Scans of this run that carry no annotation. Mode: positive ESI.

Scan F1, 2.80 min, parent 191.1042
ProductMz  int
191.1045  100
105.9630  58
167.9772  18
168.0248  17
139.9822  15
149.9529  13
167.9639  10
101.0594  10
116.9660  9
140.0301  8

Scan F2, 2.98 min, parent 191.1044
ProductMz  int
191.1044  100
105.9629  35
167.9774  12
149.9532  11
139.9821  10
140.0297  9
167.9639  8
168.0250  8
116.9662  7
150.0140  5

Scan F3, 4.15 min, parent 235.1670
ProductMz  int
235.1671  100
152.9472  6
170.9577  5
171.0331  3
179.0705  3
161.0959  2
193.1217  2
137.0946  2
168.9803  2
217.1215  2

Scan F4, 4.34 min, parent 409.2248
ProductMz  int
409.2208  100
237.1092  26
123.0420  22
181.0836  12
177.0899  9
123.0805  8
195.0982  8
179.0675  8
223.0932  7
251.1260  6

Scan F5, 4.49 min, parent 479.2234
ProductMz  int
479.2225  100
349.1623  46
321.1289  11
95.0855  8
327.1751  5
123.0413  4
414.4238  3
299.1452  3
205.2416  3
90.8604  3

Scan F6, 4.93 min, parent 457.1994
ProductMz  int
123.0417  100
137.0574  74
121.0624  38
197.0791  19
179.0677  17
164.0802  16
193.0832  15
267.1207  11
165.0524  11
253.1047  9

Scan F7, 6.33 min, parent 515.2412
ProductMz  int
123.0415  100
137.0574  48
237.1099  45
197.0786  27
181.0834  26
179.0674  22
193.0837  19
195.0990  18
311.1463  16
251.1256  15

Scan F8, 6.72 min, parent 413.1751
ProductMz  int
123.0417  100
209.0788  86
223.0944  58
413.1708  56
283.1157  30
137.0573  27
237.1100  20
179.0681  19
253.1045  18
197.0780  17

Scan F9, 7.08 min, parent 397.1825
ProductMz  int
209.0785  100
397.1803  91
237.1099  51
123.0416  50
267.1207  31
193.0838  27
137.0576  17
207.0991  17
323.1451  13
179.0681  11

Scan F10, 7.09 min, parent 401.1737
ProductMz  int
123.0416  100
137.0574  52
197.0785  43
271.1158  34
401.1701  33
211.0945  25
253.1047  20
179.0679  15
327.1422  13
181.0834  11

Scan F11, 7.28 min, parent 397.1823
ProductMz  int
209.0784  100
397.1802  91
237.1099  52
123.0416  48
267.1210  28
193.0838  23
137.0574  18
207.0992  16
323.1462  12
181.0825  9

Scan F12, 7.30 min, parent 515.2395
ProductMz  int
123.0416  100
137.0573  46
237.1101  32
197.0786  25
181.0832  24
179.0685  22
195.0988  20
175.0341  16
193.0831  15
121.0625  15

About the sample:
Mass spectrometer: Q Exactive
Study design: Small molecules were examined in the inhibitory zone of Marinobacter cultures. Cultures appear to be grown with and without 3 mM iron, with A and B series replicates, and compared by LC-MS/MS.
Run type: blank
Title: Bacterial inhibitory zone exp 20190118
Keywords: bacteria
